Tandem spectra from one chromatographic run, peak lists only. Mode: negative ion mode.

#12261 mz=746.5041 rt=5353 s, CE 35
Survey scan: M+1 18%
209.117 <0.06>; 279.192 <1.00>; 280.307 <0.68>; 281.215 <0.06>; 415.282 <0.41>; 416.030 <0.10>; 465.425 <0.18>; 489.259 <0.13>; 490.260 <0.06>; 507.217 <0.10>; 508.325 <0.38>; 509.278 <0.42>; 510.333 <0.55>; 600.684 <0.06>; 615.201 <0.06>; 647.973 <0.06>; 672.124 <0.09>; 680.983 <0.21>; 681.862 <0.86>; 686.483 <0.06>; 702.373 <0.06>; 728.646 <0.10>

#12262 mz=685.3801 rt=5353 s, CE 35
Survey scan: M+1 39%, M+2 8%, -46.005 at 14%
249.292 <0.08>; 269.184 <0.03>; 295.930 <0.04>; 403.290 <0.04>; 408.257 <0.05>; 435.142 <0.03>; 461.115 <0.03>; 485.978 <0.05>; 501.012 <0.03>; 534.058 <0.05>; 585.951 <0.04>; 588.160 <0.03>; 602.191 <0.03>; 611.970 <0.03>; 613.667 <0.04>; 639.831 <1.00>; 640.499 <0.23>; 641.926 <0.03>; 648.313 <0.04>; 650.610 <0.06>; 667.051 <0.05>; 667.997 <0.09>

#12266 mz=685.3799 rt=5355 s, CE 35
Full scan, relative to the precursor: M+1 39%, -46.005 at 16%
211.257 <0.03>; 249.225 <0.09>; 250.093 <0.05>; 353.278 <0.02>; 389.425 <0.02>; 405.282 <0.03>; 407.201 <0.03>; 408.111 <0.03>; 431.447 <0.02>; 452.927 <0.02>; 486.323 <0.03>; 524.144 <0.04>; 625.343 <0.12>; 639.249 <0.20>; 640.089 <1.00>; 642.428 <0.03>; 647.265 <0.03>; 650.136 <0.03>; 667.285 <0.10>; 668.504 <0.07>

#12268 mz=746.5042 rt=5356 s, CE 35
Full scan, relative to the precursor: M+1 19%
279.340 <1.00>; 280.175 <0.62>; 391.082 <0.08>; 415.317 <0.12>; 416.342 <0.10>; 465.068 <0.06>; 466.499 <0.05>; 484.301 <0.04>; 489.254 <0.16>; 507.293 <0.06>; 508.413 <0.11>; 509.348 <0.26>; 510.288 <0.33>; 672.484 <0.05>; 678.563 <0.05>; 681.949 <0.48>; 686.400 <0.06>; 692.580 <0.04>; 700.321 <0.07>; 710.652 <0.04>; 727.922 <0.13>; 728.849 <0.06>

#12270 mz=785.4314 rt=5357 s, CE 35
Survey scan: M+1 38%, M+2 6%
345.292 <0.18>; 429.423 <0.35>; 431.042 <0.32>; 455.142 <0.44>; 456.362 <1.00>; 458.057 <0.16>; 463.482 <0.31>; 536.488 <0.31>; 542.388 <0.28>; 592.568 <0.70>; 671.970 <0.27>; 701.760 <0.19>; 708.040 <0.23>; 728.426 <0.32>; 739.956 <0.57>; 742.956 <0.25>; 748.330 <0.18>; 749.849 <0.62>; 750.597 <0.53>; 752.910 <0.25>; 764.011 <0.29>; 767.812 <0.60>

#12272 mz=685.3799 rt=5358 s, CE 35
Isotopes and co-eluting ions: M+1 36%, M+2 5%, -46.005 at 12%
250.268 <0.09>; 279.211 <0.07>; 354.284 <0.04>; 407.396 <0.07>; 408.271 <0.03>; 409.396 <0.03>; 433.488 <0.03>; 484.955 <0.05>; 486.258 <0.13>; 498.101 <0.03>; 571.651 <0.03>; 618.353 <0.03>; 623.315 <0.10>; 638.843 <0.20>; 640.016 <1.00>; 640.622 <0.06>; 642.743 <0.03>; 652.721 <0.05>; 663.791 <0.04>; 667.310 <0.04>; 668.494 <0.03>; 669.647 <0.05>

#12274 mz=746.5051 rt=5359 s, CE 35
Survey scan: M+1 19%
255.298 <0.57>; 256.319 <0.32>; 279.199 <1.00>; 280.344 <0.40>; 391.309 <0.14>; 415.179 <0.20>; 416.209 <0.13>; 465.897 <0.05>; 483.199 <0.04>; 484.448 <0.07>; 489.370 <0.06>; 497.389 <0.04>; 507.217 <0.16>; 508.234 <0.11>; 509.284 <0.28>; 510.406 <0.17>; 625.082 <0.08>; 680.849 <0.10>; 681.899 <0.47>; 699.706 <0.05>; 702.520 <0.05>; 727.077 <0.05>

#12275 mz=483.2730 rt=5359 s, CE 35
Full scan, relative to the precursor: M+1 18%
153.051 <0.42>; 227.108 <0.32>; 242.941 <0.05>; 245.234 <0.06>; 286.969 <0.05>; 349.367 <0.12>; 351.291 <0.07>; 379.237 <0.06>; 391.335 <0.19>; 395.473 <0.10>; 397.372 <0.07>; 403.242 <0.04>; 413.385 <0.05>; 421.368 <0.23>; 423.376 <0.22>; 424.058 <0.04>; 425.281 <0.09>; 436.357 <0.10>; 439.197 <0.31>; 441.413 <0.10>; 449.452 <0.04>; 465.446 <1.00>

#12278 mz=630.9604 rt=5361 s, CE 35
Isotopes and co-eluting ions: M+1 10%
199.063 <0.59>; 268.884 <0.26>; 281.043 <1.00>; 319.077 <0.25>; 331.192 <0.79>; 332.164 <0.15>; 351.381 <0.18>; 368.930 <0.34>; 380.948 <0.30>; 431.233 <0.43>; 447.862 <0.36>; 467.269 <0.16>; 549.401 <0.16>; 557.296 <0.19>; 562.485 <0.26>; 565.324 <0.12>; 585.383 <0.20>; 586.761 <0.23>; 587.559 <0.16>; 599.445 <0.12>; 612.651 <0.38>; 613.701 <0.23>

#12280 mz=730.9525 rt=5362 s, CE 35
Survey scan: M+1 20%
279.262 <0.15>; 280.894 <1.00>; 304.181 <0.19>; 377.229 <0.14>; 381.281 <0.34>; 431.028 <0.61>; 467.115 <0.16>; 469.222 <0.51>; 492.084 <0.20>; 494.301 <0.14>; 581.056 <0.26>; 582.596 <0.13>; 612.013 <0.18>; 646.118 <0.15>; 650.462 <0.23>; 652.117 <0.15>; 673.406 <0.19>; 687.520 <0.13>; 694.580 <0.56>; 710.650 <0.32>; 712.038 <0.58>; 713.218 <0.17>

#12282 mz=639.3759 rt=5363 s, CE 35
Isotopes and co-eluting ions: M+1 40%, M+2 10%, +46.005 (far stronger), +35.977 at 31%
249.248 <0.65>; 253.100 <0.21>; 275.055 <0.06>; 279.250 <0.10>; 367.220 <0.05>; 377.294 <0.07>; 387.349 <0.09>; 389.284 <0.06>; 405.257 <0.13>; 407.211 <0.07>; 469.262 <0.05>; 470.207 <0.08>; 485.091 <0.21>; 491.247 <0.07>; 551.623 <0.23>; 571.139 <0.07>; 579.406 <0.24>; 581.056 <0.09>; 592.772 <0.15>; 601.726 <0.07>; 618.996 <0.09>; 621.040 <1.00>

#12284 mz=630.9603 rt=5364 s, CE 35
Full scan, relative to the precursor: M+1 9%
219.125 <0.27>; 269.194 <0.19>; 271.024 <0.18>; 279.270 <0.55>; 280.805 <1.00>; 293.184 <0.13>; 318.917 <0.30>; 331.112 <0.58>; 369.005 <0.50>; 381.112 <0.76>; 431.085 <0.30>; 447.073 <0.13>; 448.406 <0.35>; 542.519 <0.17>; 563.223 <0.38>; 585.260 <0.47>; 586.705 <0.15>; 587.496 <0.35>; 609.013 <0.14>; 610.956 <0.12>; 612.576 <0.18>; 613.402 <0.12>

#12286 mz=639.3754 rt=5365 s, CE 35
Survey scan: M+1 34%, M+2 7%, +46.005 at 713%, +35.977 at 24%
378.933 <0.22>; 386.833 <0.16>; 389.175 <0.18>; 417.325 <0.09>; 437.499 <0.10>; 467.344 <0.14>; 481.246 <0.11>; 485.175 <0.15>; 489.683 <0.24>; 505.726 <0.11>; 521.788 <0.14>; 537.720 <0.14>; 548.926 <0.11>; 575.426 <0.10>; 579.418 <0.27>; 581.499 <0.12>; 592.500 <0.20>; 595.486 <0.24>; 599.215 <0.09>; 601.365 <0.14>; 602.754 <0.41>; 621.392 <1.00>

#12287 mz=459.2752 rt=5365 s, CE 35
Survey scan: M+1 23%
145.011 <1.00>; 162.967 <0.05>; 191.056 <0.06>; 205.066 <0.04>; 229.000 <0.02>; 233.180 <0.02>; 313.368 <0.12>; 371.423 <0.04>; 387.134 <0.02>; 397.445 <0.02>; 413.036 <0.03>; 415.394 <0.13>; 425.400 <0.02>; 430.916 <0.04>; 441.263 <0.17>; 441.942 <0.03>; 443.415 <0.05>

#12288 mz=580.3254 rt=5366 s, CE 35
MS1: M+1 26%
365.231 <0.02>; 534.137 <0.02>; 562.297 <1.00>

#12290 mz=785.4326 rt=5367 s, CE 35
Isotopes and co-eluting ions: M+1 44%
367.405 <0.16>; 369.139 <0.28>; 382.313 <0.22>; 454.202 <0.93>; 455.270 <1.00>; 457.380 <0.23>; 499.100 <0.30>; 531.150 <0.18>; 609.184 <0.18>; 656.185 <0.22>; 679.386 <0.16>; 689.577 <0.15>; 696.009 <0.30>; 707.173 <0.83>; 707.882 <0.29>; 738.840 <0.45>; 739.480 <0.53>; 741.489 <0.39>; 749.499 <0.41>; 764.899 <0.20>; 766.805 <0.24>; 767.508 <0.35>

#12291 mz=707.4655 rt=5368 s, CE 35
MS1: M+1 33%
221.217 <0.11>; 239.047 <0.02>; 253.074 <0.03>; 255.254 <0.02>; 277.210 <0.71>; 279.348 <1.00>; 319.111 <0.02>; 343.169 <0.03>; 375.222 <0.03>; 391.160 <0.04>; 427.041 <0.03>; 429.368 <0.04>; 443.485 <0.02>; 445.265 <0.14>; 447.370 <0.07>; 457.303 <0.26>; 475.254 <0.28>; 540.687 <0.02>; 643.171 <0.03>; 662.982 <0.08>; 671.309 <0.04>; 689.368 <0.17>

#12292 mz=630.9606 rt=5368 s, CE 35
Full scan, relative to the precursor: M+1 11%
200.041 <0.17>; 218.996 <0.10>; 268.988 <0.12>; 280.297 <0.18>; 281.115 <1.00>; 319.119 <0.15>; 331.005 <0.57>; 381.093 <0.36>; 416.337 <0.11>; 430.509 <0.12>; 431.177 <0.35>; 447.845 <0.10>; 534.018 <0.15>; 538.526 <0.12>; 544.760 <0.10>; 562.839 <0.26>; 583.803 <0.28>; 584.540 <0.12>; 587.260 <0.17>; 594.374 <0.15>; 603.278 <0.11>; 612.543 <0.22>

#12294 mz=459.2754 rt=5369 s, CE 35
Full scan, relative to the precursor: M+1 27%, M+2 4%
145.076 <1.00>; 162.994 <0.06>; 191.068 <0.04>; 253.154 <0.02>; 313.330 <0.13>; 397.440 <0.03>; 415.307 <0.03>; 431.042 <0.02>; 441.357 <0.14>

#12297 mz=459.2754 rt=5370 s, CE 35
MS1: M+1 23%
145.069 <1.00>; 162.975 <0.06>; 191.136 <0.05>; 313.324 <0.12>; 415.347 <0.06>; 441.402 <0.08>

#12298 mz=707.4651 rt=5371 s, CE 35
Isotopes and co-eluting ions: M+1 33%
221.221 <0.10>; 249.303 <0.07>; 277.308 <0.63>; 279.203 <1.00>; 445.308 <0.18>; 447.349 <0.11>; 457.228 <0.18>; 475.242 <0.38>; 572.258 <0.03>; 643.471 <0.02>; 647.479 <0.03>; 660.675 <0.03>; 663.320 <0.05>; 679.535 <0.02>; 688.667 <0.03>; 689.398 <0.09>

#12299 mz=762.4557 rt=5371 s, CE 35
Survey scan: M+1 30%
631.438 <0.11>; 699.759 <0.03>; 702.340 <1.00>; 702.946 <0.03>; 718.007 <0.04>; 742.902 <0.04>

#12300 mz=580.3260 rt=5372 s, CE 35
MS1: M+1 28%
330.922 <0.03>; 562.308 <1.00>

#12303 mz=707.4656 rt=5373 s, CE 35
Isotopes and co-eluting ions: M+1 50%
221.245 <0.12>; 277.305 <0.50>; 279.256 <1.00>; 427.273 <0.06>; 443.481 <0.02>; 445.247 <0.10>; 447.430 <0.08>; 457.283 <0.16>; 475.420 <0.38>; 593.626 <0.03>; 627.169 <0.02>; 647.210 <0.06>; 662.776 <0.03>; 663.518 <0.08>; 671.311 <0.02>; 687.024 <0.04>; 689.479 <0.13>

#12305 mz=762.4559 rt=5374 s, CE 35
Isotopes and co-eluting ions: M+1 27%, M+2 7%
280.908 <0.02>; 631.314 <0.16>; 702.411 <1.00>; 716.180 <0.05>; 742.986 <0.03>

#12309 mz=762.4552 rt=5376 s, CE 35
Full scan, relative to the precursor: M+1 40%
631.271 <0.19>; 700.987 <0.02>; 702.330 <1.00>; 703.623 <0.04>; 715.620 <0.04>; 716.244 <0.02>; 722.149 <0.02>; 743.022 <0.07>

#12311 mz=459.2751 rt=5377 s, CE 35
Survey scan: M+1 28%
145.036 <1.00>; 146.076 <0.25>; 163.035 <0.05>; 209.071 <0.03>; 299.105 <0.03>; 313.331 <0.11>; 414.085 <0.02>; 415.323 <0.06>; 416.294 <0.05>; 421.130 <0.04>; 438.363 <0.03>; 440.845 <0.03>; 442.473 <0.06>; 443.404 <0.18>; 444.508 <0.08>; 445.353 <0.22>

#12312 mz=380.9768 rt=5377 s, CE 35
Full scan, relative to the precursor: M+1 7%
118.945 <0.11>; 169.043 <0.21>; 191.116 <0.07>; 230.933 <0.24>; 249.297 <0.16>; 279.299 <0.06>; 295.330 <0.33>; 303.122 <0.08>; 312.146 <0.10>; 313.268 <0.15>; 319.357 <0.49>; 320.131 <0.09>; 330.981 <0.07>; 334.381 <0.10>; 337.291 <1.00>; 343.184 <0.12>; 351.370 <0.12>; 353.362 <0.10>; 354.071 <0.06>; 360.931 <0.07>; 362.676 <0.45>; 365.262 <0.25>

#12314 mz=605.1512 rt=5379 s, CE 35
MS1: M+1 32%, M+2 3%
269.138 <1.00>; 311.179 <0.05>; 443.239 <0.09>; 473.134 <0.30>; 545.147 <0.34>; 561.265 <0.02>; 563.143 <0.62>; 586.978 <0.03>

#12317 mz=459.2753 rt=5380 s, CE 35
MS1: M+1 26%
145.056 <1.00>; 146.103 <0.50>; 163.079 <0.05>; 163.997 <0.04>; 191.991 <0.02>; 236.921 <0.04>; 310.970 <0.04>; 313.333 <0.06>; 314.297 <0.08>; 398.428 <0.06>; 400.198 <0.03>; 415.208 <0.14>; 416.393 <0.12>; 433.283 <0.04>; 441.824 <0.13>; 442.437 <0.12>; 443.482 <0.09>; 444.419 <0.07>; 445.356 <0.41>; 446.322 <0.02>; 453.526 <0.03>; 454.136 <0.03>

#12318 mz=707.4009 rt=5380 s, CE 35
221.234 <0.09>; 239.239 <0.03>; 249.274 <0.05>; 253.174 <0.03>; 277.329 <0.52>; 279.335 <1.00>; 427.179 <0.02>; 445.254 <0.20>; 447.402 <0.11>; 453.303 <0.03>; 457.210 <0.15>; 471.260 <0.03>; 475.258 <0.34>; 513.228 <0.02>; 545.595 <0.02>; 647.328 <0.04>; 663.179 <0.05>; 664.221 <0.02>; 668.443 <0.02>; 688.727 <0.05>; 689.537 <0.16>

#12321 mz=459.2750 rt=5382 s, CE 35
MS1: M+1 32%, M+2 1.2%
145.001 <1.00>; 146.000 <0.68>; 163.063 <0.07>; 190.987 <0.05>; 191.970 <0.03>; 205.097 <0.09>; 313.351 <0.09>; 314.369 <0.14>; 352.315 <0.03>; 359.219 <0.04>; 372.278 <0.04>; 389.037 <0.03>; 414.353 <0.04>; 415.499 <0.16>; 416.279 <0.07>; 423.347 <0.04>; 424.448 <0.04>; 441.338 <0.07>; 442.159 <0.03>; 443.404 <0.09>; 444.392 <0.10>; 445.446 <0.43>

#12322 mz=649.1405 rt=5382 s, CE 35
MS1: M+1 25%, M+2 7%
305.018 <0.02>; 332.375 <0.05>; 459.696 <0.02>; 461.118 <0.02>; 463.486 <0.05>; 559.176 <0.02>; 561.723 <0.02>; 564.591 <0.03>; 569.432 <0.02>; 585.561 <0.02>; 589.361 <0.11>; 605.126 <1.00>; 606.145 <0.03>; 612.886 <0.03>; 617.523 <0.02>; 622.244 <0.02>; 627.389 <0.03>; 629.868 <0.07>; 631.319 <0.13>

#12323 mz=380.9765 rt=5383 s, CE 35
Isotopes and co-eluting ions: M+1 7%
118.875 <0.13>; 168.995 <0.07>; 230.963 <0.15>; 238.017 <0.06>; 247.179 <0.06>; 251.150 <0.06>; 293.247 <0.06>; 295.160 <0.07>; 296.926 <0.08>; 317.207 <0.12>; 319.228 <0.17>; 321.297 <0.11>; 322.141 <0.07>; 323.097 <0.07>; 335.029 <0.06>; 336.243 <0.11>; 337.390 <1.00>; 338.722 <0.07>; 339.386 <0.06>; 362.254 <0.25>; 363.260 <0.98>; 364.185 <0.10>

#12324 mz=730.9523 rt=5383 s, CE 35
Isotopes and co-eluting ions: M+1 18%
218.810 <0.18>; 269.045 <0.47>; 279.327 <0.23>; 281.111 <0.58>; 331.034 <0.52>; 381.119 <0.24>; 401.083 <0.23>; 431.031 <0.29>; 466.406 <0.23>; 481.009 <0.19>; 483.354 <0.20>; 484.731 <0.24>; 571.324 <0.42>; 581.812 <0.33>; 609.090 <0.21>; 611.603 <0.27>; 646.303 <0.36>; 693.147 <0.19>; 709.008 <0.20>; 711.148 <0.51>; 712.350 <0.34>; 713.234 <1.00>

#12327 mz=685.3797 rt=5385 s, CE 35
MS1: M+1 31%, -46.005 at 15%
249.061 <0.29>; 253.186 <0.07>; 278.310 <0.04>; 279.316 <0.04>; 367.372 <0.04>; 369.244 <0.06>; 406.888 <0.05>; 423.267 <0.33>; 424.189 <0.13>; 425.104 <0.14>; 464.922 <0.06>; 484.935 <0.05>; 527.478 <0.05>; 537.551 <0.08>; 581.720 <0.09>; 595.887 <0.05>; 625.120 <0.05>; 639.095 <1.00>; 641.290 <0.07>; 653.318 <0.07>; 666.804 <0.13>; 667.949 <0.10>

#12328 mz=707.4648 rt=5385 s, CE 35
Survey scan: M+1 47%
221.188 <0.06>; 240.110 <0.06>; 248.980 <0.06>; 277.282 <0.52>; 279.256 <1.00>; 428.434 <0.06>; 445.297 <0.19>; 446.385 <0.12>; 447.394 <0.11>; 448.428 <0.09>; 451.133 <0.05>; 457.311 <0.07>; 458.433 <0.07>; 475.297 <0.20>; 476.338 <0.21>; 648.248 <0.10>; 654.777 <0.05>; 663.613 <0.06>; 668.892 <0.04>; 686.145 <0.10>; 689.448 <0.17>; 690.684 <0.07>

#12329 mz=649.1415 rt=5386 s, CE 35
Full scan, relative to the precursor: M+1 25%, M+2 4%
279.817 <0.05>; 319.268 <0.03>; 409.066 <0.05>; 411.148 <0.02>; 433.265 <0.04>; 486.974 <0.05>; 501.542 <0.03>; 551.521 <0.04>; 563.295 <0.03>; 564.796 <0.02>; 584.236 <0.03>; 588.400 <0.03>; 590.442 <0.03>; 602.732 <0.04>; 603.852 <0.04>; 605.224 <1.00>; 609.262 <0.02>; 612.834 <0.03>; 629.121 <0.05>; 630.409 <0.05>; 631.374 <0.06>; 640.729 <0.03>

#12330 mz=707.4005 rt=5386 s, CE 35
221.206 <0.07>; 239.239 <0.02>; 249.180 <0.03>; 277.213 <0.56>; 279.269 <1.00>; 427.424 <0.04>; 429.193 <0.02>; 445.416 <0.12>; 447.245 <0.13>; 457.193 <0.09>; 475.216 <0.32>; 523.308 <0.04>; 606.531 <0.03>; 623.141 <0.02>; 647.459 <0.02>; 662.990 <0.06>; 671.500 <0.04>; 679.236 <0.02>; 689.540 <0.07>

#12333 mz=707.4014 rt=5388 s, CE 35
221.116 <0.17>; 239.267 <0.05>; 277.172 <0.54>; 279.316 <1.00>; 427.504 <0.02>; 445.358 <0.08>; 447.281 <0.08>; 457.084 <0.23>; 475.350 <0.42>; 545.501 <0.04>; 633.746 <0.02>; 647.393 <0.03>; 659.011 <0.04>; 663.283 <0.04>; 667.004 <0.04>; 677.661 <0.02>; 687.009 <0.02>; 689.200 <0.13>

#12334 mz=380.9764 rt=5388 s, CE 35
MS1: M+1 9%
119.105 <0.19>; 169.070 <0.19>; 173.184 <0.07>; 223.163 <0.08>; 231.073 <0.28>; 246.080 <0.07>; 248.188 <0.09>; 249.238 <0.07>; 277.172 <0.12>; 291.351 <0.10>; 295.160 <0.56>; 300.273 <0.10>; 318.781 <0.09>; 321.198 <0.09>; 323.050 <0.21>; 335.154 <0.14>; 337.294 <0.84>; 339.302 <0.24>; 353.436 <0.24>; 360.952 <0.10>; 362.357 <0.60>; 363.393 <1.00>

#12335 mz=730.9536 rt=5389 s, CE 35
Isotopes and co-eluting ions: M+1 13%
218.902 <0.31>; 231.108 <0.27>; 255.253 <0.50>; 268.989 <0.40>; 281.067 <0.61>; 319.177 <0.45>; 331.095 <0.61>; 381.101 <1.00>; 415.390 <0.27>; 480.944 <0.93>; 484.593 <0.32>; 500.838 <0.28>; 539.865 <0.32>; 613.630 <0.23>; 668.718 <0.23>; 674.306 <0.50>; 684.051 <0.19>; 684.912 <0.82>; 695.003 <0.40>; 712.492 <0.64>; 713.429 <0.89>; 715.580 <0.23>

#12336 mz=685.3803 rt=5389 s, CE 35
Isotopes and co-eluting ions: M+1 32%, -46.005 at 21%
249.225 <0.11>; 254.241 <0.08>; 278.297 <0.09>; 405.294 <0.12>; 406.235 <0.08>; 407.052 <0.14>; 423.179 <0.34>; 424.358 <0.52>; 425.222 <0.10>; 431.091 <0.09>; 551.562 <0.07>; 578.349 <0.10>; 579.481 <0.15>; 601.274 <0.10>; 611.290 <0.12>; 625.426 <0.28>; 627.307 <0.09>; 639.154 <1.00>; 642.312 <0.09>; 666.301 <0.34>; 667.295 <0.08>; 670.548 <0.13>

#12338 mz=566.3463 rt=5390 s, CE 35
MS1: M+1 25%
506.371 <1.00>

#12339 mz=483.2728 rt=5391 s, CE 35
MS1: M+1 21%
152.907 <0.04>; 227.133 <0.06>; 255.256 <1.00>; 349.246 <0.03>; 391.342 <0.04>; 451.142 <0.03>; 465.254 <0.11>

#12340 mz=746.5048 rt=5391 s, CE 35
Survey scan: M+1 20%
255.138 <0.74>; 279.279 <1.00>; 280.337 <0.60>; 281.290 <0.08>; 392.135 <0.07>; 415.085 <0.30>; 416.283 <0.09>; 465.135 <0.12>; 483.678 <0.12>; 484.516 <0.03>; 489.422 <0.25>; 490.410 <0.13>; 507.300 <0.08>; 508.435 <0.09>; 509.468 <0.35>; 510.266 <0.24>; 613.489 <0.04>; 657.982 <0.06>; 681.128 <0.14>; 682.029 <0.52>; 683.678 <0.07>; 723.903 <0.04>

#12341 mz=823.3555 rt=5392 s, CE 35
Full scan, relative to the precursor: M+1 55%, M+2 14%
269.044 <1.00>; 311.147 <0.03>; 395.252 <0.02>; 415.362 <0.04>; 443.156 <0.06>; 521.998 <0.02>; 545.241 <0.16>; 563.161 <0.27>; 585.257 <0.11>; 673.621 <0.03>; 691.349 <0.56>; 692.167 <0.02>; 761.449 <0.04>; 779.012 <0.06>; 787.951 <0.03>; 805.340 <0.08>

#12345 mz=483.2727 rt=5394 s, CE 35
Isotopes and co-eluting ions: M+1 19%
153.009 <0.04>; 227.146 <0.05>; 255.194 <1.00>; 349.148 <0.03>; 391.312 <0.03>; 451.291 <0.03>; 465.262 <0.13>

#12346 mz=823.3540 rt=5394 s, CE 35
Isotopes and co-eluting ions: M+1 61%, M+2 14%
267.947 <0.04>; 269.076 <1.00>; 293.237 <0.03>; 311.174 <0.03>; 397.138 <0.06>; 431.389 <0.02>; 443.300 <0.06>; 473.275 <0.02>; 545.173 <0.16>; 563.232 <0.39>; 567.307 <0.04>; 585.186 <0.07>; 673.339 <0.08>; 691.336 <0.38>; 719.349 <0.02>; 779.390 <0.04>; 786.694 <0.03>; 787.577 <0.02>; 805.422 <0.05>

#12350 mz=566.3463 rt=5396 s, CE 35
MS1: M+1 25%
506.399 <1.00>

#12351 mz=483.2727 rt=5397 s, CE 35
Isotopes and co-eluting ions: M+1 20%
152.972 <0.06>; 226.995 <0.03>; 255.215 <1.00>; 317.038 <0.02>; 349.120 <0.03>; 391.416 <0.04>; 433.265 <0.03>; 451.202 <0.02>; 464.564 <0.02>; 465.291 <0.09>

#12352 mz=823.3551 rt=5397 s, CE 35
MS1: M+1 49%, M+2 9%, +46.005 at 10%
269.140 <1.00>; 311.135 <0.02>; 397.243 <0.03>; 443.135 <0.07>; 545.341 <0.17>; 563.207 <0.28>; 567.271 <0.02>; 585.279 <0.07>; 673.198 <0.04>; 691.409 <0.47>; 692.694 <0.02>; 754.709 <0.04>; 762.518 <0.03>; 778.765 <0.03>; 793.372 <0.03>

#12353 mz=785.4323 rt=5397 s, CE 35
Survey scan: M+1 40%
255.161 <0.15>; 267.171 <0.17>; 284.938 <0.14>; 456.198 <1.00>; 506.101 <0.10>; 531.572 <0.11>; 604.254 <0.14>; 610.563 <0.25>; 651.260 <0.23>; 690.444 <0.11>; 701.238 <0.09>; 706.332 <0.10>; 708.353 <0.63>; 723.165 <0.14>; 725.178 <0.13>; 739.164 <0.13>; 740.163 <0.52>; 742.321 <0.24>; 748.709 <0.09>; 767.639 <0.11>; 768.435 <0.29>; 771.451 <0.19>

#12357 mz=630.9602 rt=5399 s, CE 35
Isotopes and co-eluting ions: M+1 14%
200.212 <0.21>; 218.971 <0.22>; 280.942 <0.93>; 319.100 <0.29>; 331.068 <0.62>; 369.227 <0.32>; 381.080 <0.61>; 415.312 <0.14>; 431.110 <1.00>; 438.692 <0.18>; 499.333 <0.13>; 533.793 <0.15>; 551.638 <0.21>; 563.231 <0.40>; 569.174 <0.13>; 570.325 <0.14>; 571.685 <0.23>; 573.425 <0.15>; 585.181 <0.13>; 587.303 <0.32>; 612.432 <0.28>; 613.103 <0.33>

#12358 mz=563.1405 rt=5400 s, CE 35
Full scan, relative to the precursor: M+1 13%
269.148 <1.00>; 311.147 <0.05>; 347.290 <0.02>; 371.203 <0.02>; 431.183 <0.21>; 443.170 <0.03>; 517.667 <0.02>; 519.473 <0.03>

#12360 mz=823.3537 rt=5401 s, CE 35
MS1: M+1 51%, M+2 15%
269.017 <0.84>; 270.007 <0.52>; 373.264 <0.04>; 401.178 <0.04>; 415.326 <0.04>; 443.141 <0.08>; 545.276 <0.05>; 546.309 <0.05>; 563.165 <0.15>; 564.181 <0.27>; 567.378 <0.06>; 585.232 <0.07>; 593.113 <0.05>; 674.428 <0.07>; 691.378 <0.18>; 692.305 <0.46>; 747.766 <0.07>; 763.815 <0.07>; 764.486 <1.00>; 786.837 <0.11>; 794.411 <0.06>; 805.527 <0.07>

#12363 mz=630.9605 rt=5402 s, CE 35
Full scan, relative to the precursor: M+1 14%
199.183 <0.38>; 200.163 <0.18>; 218.981 <0.41>; 269.105 <0.23>; 279.349 <0.43>; 280.267 <0.54>; 280.946 <0.67>; 319.039 <0.22>; 331.095 <0.53>; 381.049 <0.56>; 387.195 <0.24>; 431.090 <1.00>; 448.327 <0.38>; 468.730 <0.18>; 481.054 <0.24>; 556.419 <0.16>; 559.483 <0.31>; 563.402 <0.29>; 570.218 <0.22>; 585.589 <0.14>; 595.308 <0.14>; 611.982 <0.26>

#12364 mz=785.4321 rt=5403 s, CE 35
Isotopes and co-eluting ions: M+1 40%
222.029 <0.09>; 351.304 <0.10>; 428.843 <0.11>; 456.125 <1.00>; 476.535 <0.24>; 482.355 <0.12>; 606.079 <0.21>; 622.390 <0.18>; 623.512 <0.16>; 656.745 <0.09>; 708.493 <0.99>; 709.199 <0.15>; 712.400 <0.16>; 724.661 <0.12>; 726.318 <0.34>; 740.405 <0.25>; 741.602 <0.12>; 742.555 <0.24>; 750.414 <0.69>; 765.872 <0.25>; 766.691 <0.43>; 768.408 <0.20>

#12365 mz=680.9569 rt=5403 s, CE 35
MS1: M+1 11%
249.316 <0.21>; 275.211 <0.30>; 281.080 <1.00>; 331.044 <0.29>; 405.188 <0.27>; 431.313 <0.59>; 445.414 <0.24>; 449.161 <0.39>; 495.282 <0.35>; 506.596 <0.27>; 552.943 <0.20>; 592.532 <0.24>; 594.932 <0.23>; 617.373 <0.36>; 620.414 <0.25>; 621.030 <0.19>; 636.337 <0.83>; 637.405 <0.40>; 661.491 <0.26>; 662.737 <0.28>; 663.658 <0.44>; 672.234 <0.24>

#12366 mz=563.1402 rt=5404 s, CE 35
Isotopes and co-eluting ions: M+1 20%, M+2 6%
269.121 <1.00>; 311.205 <0.02>; 413.213 <0.02>; 431.235 <0.16>; 443.160 <0.05>; 519.315 <0.03>; 543.039 <0.03>; 545.340 <0.02>

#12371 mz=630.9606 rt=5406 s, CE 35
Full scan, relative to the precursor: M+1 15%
199.096 <0.41>; 200.101 <0.22>; 218.911 <0.23>; 279.304 <0.78>; 281.037 <1.00>; 319.246 <0.21>; 331.089 <0.51>; 381.138 <0.50>; 407.379 <0.16>; 431.014 <0.53>; 448.436 <0.32>; 503.155 <0.30>; 544.061 <0.14>; 556.322 <0.14>; 562.943 <0.25>; 567.102 <0.17>; 580.352 <0.14>; 584.242 <0.15>; 585.290 <0.33>; 594.223 <0.22>; 612.363 <0.42>; 613.311 <0.52>

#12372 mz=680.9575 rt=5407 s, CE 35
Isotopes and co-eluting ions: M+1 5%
213.240 <0.12>; 219.087 <0.19>; 249.288 <0.19>; 269.104 <0.11>; 381.198 <0.17>; 405.235 <0.16>; 431.248 <0.47>; 433.510 <0.22>; 445.302 <0.12>; 447.297 <0.11>; 449.349 <0.36>; 519.315 <0.30>; 580.265 <0.17>; 612.244 <0.18>; 617.016 <0.45>; 621.403 <0.13>; 636.187 <1.00>; 645.424 <0.15>; 652.207 <0.11>; 657.378 <0.13>; 662.403 <0.54>; 663.183 <0.29>

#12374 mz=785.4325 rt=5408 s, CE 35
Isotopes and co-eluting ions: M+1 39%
220.918 <0.07>; 339.267 <0.04>; 367.244 <0.09>; 371.172 <0.07>; 413.345 <0.07>; 454.175 <0.13>; 455.265 <0.12>; 511.914 <0.07>; 539.629 <0.06>; 543.366 <0.04>; 559.312 <0.05>; 609.441 <0.18>; 639.769 <0.06>; 655.116 <0.09>; 689.236 <0.13>; 707.236 <1.00>; 738.847 <0.08>; 744.839 <0.19>; 749.673 <0.07>; 750.606 <0.06>; 751.874 <0.08>; 767.388 <0.11>

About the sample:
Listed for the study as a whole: Petroselinum crispum, blank sample
Instrument: LTQ-FT (Thermo Fisher Scientific)
This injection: cultivar: Paramount; organism: Petroselinum crispum; treatment: greenhouse grown; tissue: shoot
Project: LC-MS analysis of parsley
